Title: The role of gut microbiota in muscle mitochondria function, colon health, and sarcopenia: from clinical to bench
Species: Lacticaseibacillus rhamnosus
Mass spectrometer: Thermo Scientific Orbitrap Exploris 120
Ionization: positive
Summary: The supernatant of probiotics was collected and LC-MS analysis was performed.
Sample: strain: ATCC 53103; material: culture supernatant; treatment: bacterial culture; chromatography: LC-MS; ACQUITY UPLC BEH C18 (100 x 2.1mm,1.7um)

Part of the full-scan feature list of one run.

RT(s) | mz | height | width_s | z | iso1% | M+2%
267 | 767.4 | 7.6e5 | 4 | - | - | -
267 | 756.9 | 7.5e5 | 6 | 1 | 32 | -
267 | 249.6 | 7.4e5 | 4 | - | - | -
267 | 383.2 | 7.3e5 | 4 | - | - | -
267 | 605.8 | 7.2e5 | 4 | - | - | -
267 | 939.9 | 6.8e5 | 3 | - | - | -
267 | 940.4 | 6.3e5 | 3 | - | - | -
267 | 1072.5 | 6.2e5 | 5 | - | - | -
267 | 606.3 | 6.1e5 | 7 | - | - | -
267 | 355.7 | 6.0e5 | 3 | - | - | -
267 | 70.1 | 5.9e5 | 3 | - | - | -
267 | 395.2 | 5.7e5 | 3 | - | - | -
268 | 838.9 | 2.7e6 | 4 | 1 | 52 | 15
268 | 646.3 | 2.1e6 | 3 | 1 | 30 | -
268 | 839.4 | 2.0e6 | 4 | 1 | 40 | 12
268 | 646.8 | 1.5e6 | 3 | 1 | 25 | -
268 | 523.2 | 1.5e6 | 4 | - | - | -
268 | 394.7 | 1.4e6 | 3 | - | - | -
268 | 847.9 | 1.3e6 | 5 | - | - | -
268 | 377.1 | 1.1e6 | 3 | - | - | -
268 | 756.4 | 1.0e6 | 8 | 1 | 42 | -
268 | 265.1 | 9.1e5 | 4 | - | - | -
268 | 555.3 | 8.7e5 | 4 | - | - | -
268 | 466.2 | 7.6e5 | 5 | - | - | -
268 | 521.2 | 6.5e5 | 3 | - | - | -
268 | 537.3 | 6.5e5 | 4 | - | - | -
268 | 795.9 | 6.5e5 | 3 | - | - | -
268 | 257.1 | 5.9e5 | 5 | - | - | -
269 | 277.7 | 3.9e6 | 5 | - | - | -
269 | 610.3 | 2.8e6 | 3 | 1 | 26 | -
269 | 610.8 | 1.8e6 | 4 | 1 | 19 | -
269 | 735.4 | 1.5e6 | 4 | 1 | 34 | -
269 | 277.1 | 1.2e6 | 4 | - | - | -
269 | 278.2 | 1.1e6 | 4 | - | - | -
269 | 735.9 | 1.1e6 | 4 | - | - | -
269 | 515.2 | 7.9e5 | 3 | - | - | -
269 | 483.2 | 7.4e5 | 3 | 1 | 18 | -
269 | 705.8 | 7.0e5 | 3 | 1 | 44 | -
269 | 883.4 | 4.9e5 | 5 | - | - | -
269 | 602.3 | 3.6e6 | 3 | 1 | 28 | 10
269 | 586.3 | 2.0e6 | 3 | 1 | 21 | -
269 | 619.8 | 1.6e6 | 3 | 1 | 23 | -
269 | 293.6 | 1.6e6 | 3 | - | - | -
269 | 620.3 | 1.2e6 | 3 | 1 | 46 | -
269 | 527.8 | 1.1e6 | 5 | - | - | -
269 | 225.0 | 1.0e6 | 3 | - | - | -
269 | 682.8 | 8.7e5 | 3 | - | - | -
269 | 366.2 | 8.5e5 | 6 | - | - | -
269 | 243.0 | 7.3e5 | 4 | - | - | -
269 | 879.9 | 6.5e5 | 4 | 1 | 33 | -
269 | 127.0 | 6.1e5 | 3 | - | - | -
269 | 528.3 | 5.1e5 | 7 | - | - | -
269 | 609.3 | 5.0e5 | 3 | - | - | -
269 | 472.2 | 4.8e5 | 5 | - | - | -
269 | 537.8 | 4.8e5 | 4 | - | - | -
270 | 628.3 | 5.7e6 | 3 | 1 | 30 | 11
270 | 402.2 | 2.0e6 | 5 | - | - | -
270 | 847.4 | 1.8e6 | 5 | 1 | 31 | -
270 | 422.7 | 1.7e6 | 4 | - | - | -
270 | 585.8 | 1.2e6 | 3 | 1 | 30 | -
270 | 855.4 | 9.5e5 | 3 | - | - | -
270 | 205.1 | 8.5e5 | 3 | - | - | -
270 | 830.4 | 7.7e5 | 3 | - | - | -
270 | 690.3 | 7.5e5 | 6 | - | - | -
270 | 423.2 | 7.5e5 | 7 | - | - | -
270 | 695.3 | 7.1e5 | 3 | 1 | 43 | -
270 | 402.7 | 6.8e5 | 5 | - | - | -
270 | 564.3 | 6.8e5 | 5 | - | - | -
270 | 880.4 | 5.8e5 | 3 | - | - | -
270 | 564.8 | 5.0e5 | 3 | - | - | -
271 | 764.4 | 6.1e6 | 3 | 1 | 36 | -
271 | 764.9 | 4.2e6 | 3 | - | - | -
271 | 521.8 | 2.8e6 | 3 | 1 | 29 | -
271 | 798.9 | 2.4e6 | 3 | 1 | 31 | -
271 | 799.4 | 2.3e6 | 3 | 1 | 18 | 12
271 | 618.3 | 2.1e6 | 3 | 1 | 24 | -
271 | 712.3 | 1.9e6 | 3 | 1 | 36 | -
271 | 846.9 | 1.8e6 | 3 | - | - | -
271 | 522.3 | 1.5e6 | 4 | - | - | -
271 | 712.8 | 1.5e6 | 4 | - | - | -
271 | 361.7 | 1.0e6 | 4 | - | - | -
271 | 624.3 | 8.9e5 | 4 | 1 | 36 | -
271 | 629.8 | 8.7e5 | 4 | - | - | -
271 | 648.3 | 8.2e5 | 5 | 1 | 31 | -
271 | 420.2 | 7.9e5 | 4 | - | - | -
271 | 396.2 | 7.4e5 | 5 | - | - | -
271 | 855.9 | 6.8e5 | 4 | - | - | -
271 | 1122.5 | 6.7e5 | 3 | 1 | 56 | -
271 | 719.3 | 5.8e5 | 5 | - | - | -
271 | 374.7 | 5.6e5 | 3 | - | - | -
271 | 1070.0 | 5.0e5 | 5 | - | - | -
271 | 550.3 | 5.3e6 | 3 | 1 | 33 | -
271 | 390.7 | 4.7e6 | 5 | - | - | -
271 | 588.3 | 3.1e6 | 3 | 1 | 24 | -
271 | 574.3 | 2.9e6 | 3 | 1 | 29 | 11
271 | 444.2 | 2.1e6 | 3 | 1 | 15 | -
271 | 674.8 | 1.2e6 | 5 | - | - | -
271 | 675.3 | 1.0e6 | 4 | - | - | -
271 | 347.2 | 9.0e5 | 4 | - | - | -
271 | 803.4 | 8.8e5 | 5 | 1 | 49 | -
271 | 438.2 | 8.4e5 | 5 | - | - | -
271 | 678.3 | 8.0e5 | 3 | - | - | -
271 | 779.4 | 7.5e5 | 4 | 1 | 37 | -
271 | 657.3 | 7.2e5 | 7 | - | - | -
271 | 559.3 | 7.2e5 | 3 | - | - | -
271 | 273.1 | 7.0e5 | 9 | - | - | -
271 | 233.1 | 5.8e5 | 9 | - | - | -
271 | 437.2 | 5.0e5 | 9 | - | - | -
272 | 391.7 | 5.8e6 | 3 | - | - | -
272 | 728.3 | 2.8e6 | 3 | 1 | 47 | -
272 | 279.1 | 2.2e6 | 5 | - | - | -
272 | 728.8 | 2.1e6 | 3 | - | - | -
272 | 781.4 | 2.0e6 | 3 | 1 | 38 | -
272 | 524.3 | 1.2e6 | 5 | - | - | -
272 | 626.8 | 1.1e6 | 5 | 1 | 38 | -
272 | 743.4 | 1.1e6 | 3 | 1 | 45 | -
272 | 524.8 | 8.1e5 | 3 | - | - | -
272 | 743.9 | 8.1e5 | 3 | - | - | -
272 | 941.0 | 7.6e5 | 4 | 1 | 66 | -
272 | 441.7 | 7.4e5 | 3 | - | - | -
272 | 686.3 | 6.8e5 | 4 | - | - | -
272 | 627.3 | 6.5e5 | 4 | - | - | -
272 | 816.9 | 6.2e5 | 7 | - | - | -
272 | 406.2 | 5.2e5 | 3 | - | - | -
273 | 658.8 | 3.0e6 | 3 | 1 | 32 | -
273 | 244.2 | 2.7e6 | 5 | 1 | 12 | -
273 | 668.8 | 2.0e6 | 4 | - | - | -
273 | 659.3 | 2.0e6 | 4 | - | - | -
273 | 543.3 | 9.3e5 | 3 | - | - | -
273 | 941.5 | 7.6e5 | 5 | 1 | 30 | -
273 | 450.2 | 6.3e5 | 3 | 1 | 48 | -
273 | 700.8 | 5.1e5 | 3 | - | - | -
273 | 507.0 | 3.7e6 | 3 | - | - | -
273 | 759.9 | 2.6e6 | 3 | 1 | 34 | -
273 | 447.0 | 2.6e6 | 5 | - | - | -
273 | 760.4 | 1.8e6 | 3 | - | - | -
273 | 638.3 | 1.7e6 | 4 | - | - | -
273 | 526.3 | 1.3e6 | 4 | 1 | 31 | -
273 | 605.0 | 1.1e6 | 4 | - | - | -
273 | 638.8 | 1.1e6 | 4 | - | - | -
273 | 718.3 | 1.1e6 | 3 | - | - | -
273 | 431.0 | 1.1e6 | 3 | - | - | -
273 | 438.7 | 1.1e6 | 5 | - | - | -
273 | 591.3 | 9.9e5 | 3 | - | - | -
273 | 817.0 | 9.8e5 | 3 | - | - | -
273 | 301.2 | 8.2e5 | 7 | - | - | -
273 | 625.8 | 7.9e5 | 4 | - | - | -
273 | 181.0 | 7.5e5 | 4 | - | - | -
273 | 510.9 | 6.4e5 | 4 | - | - | -
274 | 476.2 | 2.3e6 | 3 | 1 | 20 | -
274 | 499.7 | 1.9e6 | 4 | 1 | 17 | -
274 | 140.0 | 1.0e6 | 7 | - | - | -
274 | 500.2 | 8.8e5 | 4 | - | - | -
274 | 465.0 | 8.6e5 | 5 | - | - | -
274 | 544.9 | 8.1e5 | 3 | - | - | -
274 | 488.0 | 7.3e5 | 3 | - | - | -
274 | 290.1 | 6.8e5 | 4 | - | - | -
274 | 602.8 | 6.4e5 | 7 | - | - | -
274 | 439.2 | 5.9e5 | 6 | - | - | -
274 | 491.0 | 5.5e5 | 5 | - | - | -
274 | 424.1 | 5.4e5 | 3 | - | - | -
274 | 461.9 | 4.8e5 | 6 | - | - | -
275 | 634.3 | 4.9e6 | 4 | 1 | 24 | -
275 | 498.7 | 3.3e6 | 3 | - | - | -
275 | 634.8 | 3.1e6 | 4 | - | - | -
275 | 613.8 | 2.4e6 | 4 | 1 | 22 | -
275 | 630.8 | 1.4e6 | 3 | - | - | -
275 | 614.3 | 1.2e6 | 4 | 1 | 33 | -
275 | 570.3 | 1.0e6 | 4 | 1 | 27 | -
275 | 831.4 | 8.4e5 | 4 | 1 | 59 | -
275 | 817.4 | 7.7e5 | 3 | 1 | 46 | -
275 | 285.7 | 6.4e5 | 4 | - | - | -
275 | 845.4 | 6.3e5 | 3 | 1 | 60 | -
275 | 422.2 | 5.6e5 | 3 | - | - | -
275 | 845.9 | 5.5e5 | 3 | - | - | -
275 | 716.8 | 5.3e5 | 7 | - | - | -
275 | 475.3 | 5.3e5 | 5 | - | - | -
275 | 512.2 | 5.1e5 | 5 | - | - | -
275 | 783.4 | 4.9e6 | 3 | 1 | 35 | 10
275 | 392.2 | 4.7e6 | 4 | - | - | -
275 | 436.2 | 2.9e6 | 3 | - | - | -
275 | 314.7 | 2.1e6 | 3 | - | - | -
275 | 392.7 | 2.1e6 | 4 | - | - | -
275 | 499.2 | 1.6e6 | 3 | - | - | -
275 | 306.2 | 1.3e6 | 3 | - | - | -
275 | 628.3 | 1.3e6 | 3 | - | - | -
275 | 436.7 | 1.2e6 | 3 | 1 | 22 | -
275 | 448.2 | 1.1e6 | 5 | - | - | -
275 | 816.4 | 8.9e5 | 7 | - | - | -
275 | 315.2 | 7.2e5 | 3 | - | - | -
275 | 558.7 | 7.1e5 | 4 | - | - | -
276 | 903.4 | 7.7e6 | 3 | 1 | 53 | -
276 | 903.9 | 6.9e6 | 3 | 1 | 24 | -
276 | 427.2 | 5.3e6 | 3 | - | - | -
276 | 184.1 | 5.0e6 | 7 | - | - | -
276 | 532.3 | 4.6e6 | 3 | - | - | -
276 | 472.2 | 1.7e6 | 3 | - | - | -
276 | 669.3 | 1.6e6 | 3 | 1 | 36 | -
276 | 852.4 | 1.4e6 | 3 | 1 | 41 | -
276 | 547.8 | 1.3e6 | 3 | - | - | -
276 | 669.8 | 1.1e6 | 3 | - | - | -
276 | 472.7 | 1.0e6 | 3 | - | - | -
276 | 914.9 | 1.0e6 | 4 | - | - | -
276 | 806.4 | 7.9e5 | 3 | 1 | 55 | -
276 | 540.8 | 7.6e5 | 3 | - | - | -
276 | 548.3 | 7.2e5 | 3 | - | - | -
276 | 913.4 | 6.0e5 | 5 | - | - | -
276 | 776.9 | 5.6e5 | 6 | 1 | 69 | -
276 | 645.3 | 5.2e5 | 3 | - | - | -
276 | 611.3 | 4.9e5 | 5 | - | - | -
277 | 419.2 | 5.8e6 | 3 | - | - | -
277 | 646.3 | 1.2e6 | 5 | - | - | -
277 | 836.4 | 1.1e6 | 4 | - | - | -
277 | 836.9 | 9.3e5 | 3 | - | - | -
277 | 315.7 | 8.9e5 | 4 | - | - | -
277 | 505.7 | 8.8e5 | 3 | - | - | -
277 | 869.9 | 8.7e5 | 3 | - | - | -
277 | 914.4 | 8.7e5 | 4 | 1 | 77 | -
277 | 870.4 | 8.5e5 | 3 | - | - | -
277 | 821.9 | 6.8e5 | 3 | 1 | 42 | -
277 | 822.4 | 6.6e5 | 3 | - | - | -
277 | 777.4 | 5.6e5 | 4 | - | - | -
277 | 704.3 | 5.4e5 | 4 | 1 | 50 | -
277 | 506.2 | 5.3e5 | 3 | - | - | -
277 | 731.8 | 1.9e6 | 3 | - | - | -
277 | 742.9 | 1.3e6 | 3 | - | - | -
277 | 732.3 | 1.3e6 | 4 | 1 | 27 | -
277 | 785.8 | 1.1e6 | 3 | 1 | 33 | -
277 | 743.4 | 1.1e6 | 3 | - | - | -
277 | 837.4 | 1.0e6 | 4 | 1 | 22 | -
277 | 786.3 | 8.6e5 | 3 | - | - | -
277 | 600.3 | 8.2e5 | 4 | 1 | 31 | -
277 | 542.8 | 8.2e5 | 3 | - | - | -
277 | 646.8 | 7.6e5 | 3 | - | - | -
277 | 600.8 | 4.9e5 | 5 | - | - | -
278 | 911.4 | 6.3e6 | 3 | 1 | 58 | -
278 | 911.9 | 6.2e6 | 3 | 1 | 23 | -
278 | 451.7 | 3.2e6 | 3 | - | - | -
278 | 675.3 | 3.2e6 | 3 | 1 | 32 | -
278 | 840.9 | 2.9e6 | 3 | 1 | 39 | 7
278 | 919.9 | 2.8e6 | 3 | 1 | 42 | -
278 | 920.4 | 2.6e6 | 3 | 1 | 24 | -
278 | 675.8 | 2.6e6 | 3 | 1 | 18 | -
278 | 841.4 | 2.6e6 | 3 | 1 | 24 | -
278 | 718.8 | 1.7e6 | 4 | 1 | 36 | -
278 | 719.3 | 1.4e6 | 3 | 1 | 18 | -
278 | 452.2 | 1.3e6 | 3 | - | - | -
278 | 922.4 | 1.3e6 | 3 | 1 | 56 | -
278 | 266.2 | 1.2e6 | 5 | - | - | -
278 | 922.9 | 1.1e6 | 3 | - | - | -
278 | 943.1 | 9.8e5 | 3 | - | - | -
278 | 943.5 | 8.9e5 | 3 | - | - | -
278 | 471.2 | 7.9e5 | 11 | - | - | -
278 | 942.8 | 7.5e5 | 3 | 1 | 57 | -
278 | 259.1 | 6.9e5 | 9 | - | - | -
278 | 579.8 | 6.9e5 | 3 | - | - | -
278 | 396.2 | 6.4e5 | 3 | - | - | -
278 | 693.8 | 6.2e5 | 4 | - | - | -
278 | 750.3 | 6.1e5 | 5 | - | - | -
278 | 946.5 | 5.5e5 | 4 | - | - | -
279 | 657.3 | 3.7e6 | 3 | 1 | 33 | 9
279 | 683.8 | 2.3e6 | 3 | 1 | 36 | -
279 | 333.2 | 1.8e6 | 5 | - | - | -
279 | 473.2 | 1.7e6 | 4 | - | - | -
279 | 684.3 | 1.6e6 | 3 | - | - | -
279 | 507.7 | 1.6e6 | 3 | 1 | 50 | -
279 | 473.7 | 9.8e5 | 3 | - | - | -
279 | 693.3 | 9.4e5 | 4 | 1 | 34 | -
279 | 770.8 | 6.7e5 | 2 | - | - | -
279 | 513.7 | 6.6e5 | 3 | - | - | -
279 | 602.3 | 5.4e5 | 3 | - | - | -
279 | 945.4 | 4.9e5 | 7 | - | - | -
279 | 879.4 | 2.4e6 | 3 | - | - | -
279 | 878.9 | 2.3e6 | 3 | 1 | 58 | -
279 | 750.9 | 2.2e6 | 3 | 1 | 47 | -
279 | 751.4 | 1.7e6 | 3 | - | - | -
279 | 848.4 | 1.2e6 | 3 | 1 | 25 | 23
279 | 847.9 | 9.4e5 | 3 | 1 | 52 | -
279 | 1027.0 | 8.8e5 | 3 | 1 | 36 | -
279 | 1026.5 | 7.6e5 | 3 | 1 | 76 | -
279 | 756.8 | 5.7e5 | 3 | - | - | -
279 | 613.3 | 5.5e5 | 3 | 1 | 43 | -
279 | 610.8 | 5.3e5 | 5 | 1 | 51 | -
279 | 636.0 | 4.8e5 | 3 | - | - | -
280 | 303.2 | 3.0e6 | 4 | 1 | 15 | -
280 | 950.9 | 1.7e6 | 3 | 1 | 72 | 19
280 | 508.3 | 1.3e6 | 3 | 1 | 24 | -
280 | 871.4 | 1.2e6 | 4 | - | - | -
280 | 871.8 | 1.1e6 | 3 | 1 | 87 | 29
280 | 814.1 | 9.1e5 | 3 | - | - | -
280 | 667.3 | 8.7e5 | 3 | - | - | -
280 | 635.7 | 8.6e5 | 3 | - | - | -
280 | 1108.5 | 7.2e5 | 3 | 1 | 43 | -
280 | 813.7 | 6.3e5 | 7 | 1 | 57 | -
280 | 756.3 | 6.1e5 | 4 | - | - | -
280 | 854.4 | 5.2e5 | 4 | - | - | -
280 | 1046.0 | 4.8e5 | 3 | - | - | -
281 | 590.3 | 7.7e6 | 3 | 1 | 9 | -
281 | 483.2 | 7.3e6 | 3 | 1 | 14 | -
281 | 483.7 | 3.8e6 | 3 | - | - | -
281 | 994.5 | 3.3e6 | 3 | 1 | 19 | -
281 | 411.2 | 3.0e6 | 4 | 1 | 13 | -
281 | 436.2 | 2.8e6 | 3 | - | - | -
281 | 203.1 | 2.3e6 | 7 | 1 | 9 | -
281 | 951.4 | 2.0e6 | 3 | 1 | 28 | 11
281 | 994.2 | 2.0e6 | 3 | 1 | 87 | -
281 | 819.1 | 2.0e6 | 3 | 1 | 44 | -
281 | 791.4 | 2.0e6 | 3 | 1 | 42 | -
281 | 1054.0 | 1.5e6 | 3 | 1 | 28 | -
281 | 687.0 | 1.4e6 | 3 | - | - | -
281 | 436.7 | 1.3e6 | 4 | - | - | -
281 | 1053.5 | 1.3e6 | 3 | 1 | 67 | -
281 | 411.7 | 1.2e6 | 4 | - | - | -
281 | 686.7 | 1.2e6 | 3 | 1 | 46 | -
281 | 872.4 | 1.1e6 | 3 | - | - | -
281 | 456.2 | 1.0e6 | 3 | - | - | -
281 | 691.8 | 1.0e6 | 3 | 1 | 35 | -
281 | 1108.0 | 8.4e5 | 4 | - | - | -
281 | 1022.5 | 8.2e5 | 3 | 1 | 29 | -
281 | 727.3 | 7.7e5 | 3 | 1 | 38 | -
281 | 965.5 | 7.5e5 | 3 | 1 | 47 | 22
281 | 692.3 | 7.2e5 | 3 | - | - | -
281 | 261.2 | 7.2e5 | 7 | - | - | -
281 | 727.8 | 6.7e5 | 3 | - | - | -
281 | 1022.0 | 6.7e5 | 4 | 1 | 96 | -
281 | 764.8 | 6.2e5 | 3 | - | - | -
281 | 597.8 | 5.9e5 | 5 | - | - | -
281 | 456.7 | 5.6e5 | 2 | - | - | -
281 | 674.8 | 5.0e5 | 3 | - | - | -
281 | 856.4 | 5.0e5 | 3 | 1 | 77 | -
281 | 994.8 | 2.8e6 | 3 | - | - | -
281 | 819.4 | 2.0e6 | 3 | 1 | 14 | 29
281 | 819.7 | 1.7e6 | 3 | - | - | -
281 | 791.9 | 1.5e6 | 3 | - | - | -
281 | 1103.5 | 8.5e5 | 3 | 1 | 100 | -
281 | 687.3 | 6.7e5 | 3 | - | - | -
281 | 729.4 | 6.4e5 | 4 | - | - | -
281 | 1048.5 | 5.3e5 | 3 | - | - | -
281 | 1099.5 | 5.1e5 | 3 | - | - | -
281 | 365.2 | 4.9e5 | 4 | - | - | -
282 | 880.4 | 6.2e6 | 3 | 1 | 49 | -
282 | 880.9 | 5.3e6 | 3 | 1 | 24 | -
282 | 564.3 | 1.1e6 | 3 | - | - | -
282 | 1104.0 | 1.1e6 | 3 | 1 | 31 | -
282 | 564.8 | 6.6e5 | 3 | - | - | -
283 | 823.4 | 3.9e6 | 3 | 1 | 41 | -
283 | 823.9 | 3.1e6 | 3 | 1 | 16 | -
283 | 561.8 | 2.8e6 | 3 | 1 | 20 | -
283 | 562.3 | 1.6e6 | 3 | - | - | -
283 | 748.9 | 1.3e6 | 3 | - | - | -
283 | 568.9 | 1.3e6 | 3 | - | - | -
283 | 852.9 | 1.2e6 | 3 | 1 | 44 | -
283 | 853.4 | 9.6e5 | 4 | - | - | -
283 | 961.4 | 9.4e5 | 3 | - | - | -
283 | 517.3 | 9.3e5 | 4 | - | - | -
283 | 569.3 | 8.8e5 | 3 | - | - | -
283 | 549.2 | 7.7e5 | 3 | - | - | -
283 | 961.9 | 7.6e5 | 3 | - | - | -
283 | 549.6 | 7.3e5 | 3 | - | - | -
283 | 725.3 | 5.9e5 | 3 | - | - | -
283 | 725.0 | 5.7e5 | 2 | - | - | -
283 | 1032.5 | 4.9e5 | 3 | 1 | 55 | -
283 | 724.7 | 4.9e5 | 3 | - | - | -
283 | 749.4 | 4.8e5 | 7 | - | - | -
283 | 1032.0 | 4.8e5 | 3 | 1 | 49 | -
283 | 730.3 | 8.0e6 | 3 | 1 | 11 | -
283 | 730.0 | 6.8e6 | 3 | 1 | 35 | -
283 | 730.7 | 4.5e6 | 3 | - | - | -
283 | 464.7 | 1.5e6 | 3 | - | - | -
283 | 1095.0 | 1.1e6 | 2 | 1 | 31 | -
283 | 679.8 | 1.0e6 | 3 | 1 | 32 | -
283 | 680.3 | 6.9e5 | 3 | - | - | -
283 | 465.2 | 6.6e5 | 3 | - | - | -
283 | 514.7 | 6.4e5 | 4 | - | - | -
283 | 1095.5 | 5.9e5 | 4 | - | - | -
283 | 813.4 | 5.8e5 | 5 | - | - | -
283 | 464.2 | 5.4e5 | 2 | - | - | -
283 | 537.3 | 5.1e5 | 3 | - | - | -
284 | 670.8 | 1.9e6 | 3 | 1 | 28 | -
284 | 784.4 | 1.9e6 | 3 | - | - | -
284 | 784.0 | 1.6e6 | 3 | 1 | 34 | -
284 | 784.7 | 1.1e6 | 3 | 1 | 43 | -
284 | 340.2 | 6.5e5 | 3 | - | - | -
284 | 843.0 | 5.8e5 | 3 | 1 | 28 | -
285 | 133.1 | 2.2e6 | 6 | - | - | -
285 | 504.2 | 1.7e6 | 3 | - | - | -
285 | 671.3 | 1.1e6 | 4 | - | - | -
285 | 504.7 | 1.1e6 | 4 | - | - | -
285 | 869.4 | 7.6e5 | 3 | - | - | -
285 | 868.9 | 7.4e5 | 5 | 1 | 66 | -
285 | 273.1 | 5.5e5 | 5 | - | - | -
285 | 795.8 | 5.2e5 | 3 | - | - | -
285 | 747.9 | 2.7e6 | 3 | - | - | -
285 | 748.4 | 2.1e6 | 5 | - | - | -
285 | 291.2 | 9.8e5 | 5 | - | - | -
285 | 369.7 | 9.5e5 | 4 | - | - | -
285 | 546.3 | 8.8e5 | 3 | 1 | 23 | -
285 | 786.4 | 7.5e5 | 3 | 1 | 38 | -
285 | 786.9 | 6.0e5 | 3 | - | - | -
285 | 115.1 | 5.4e5 | 10 | - | - | -
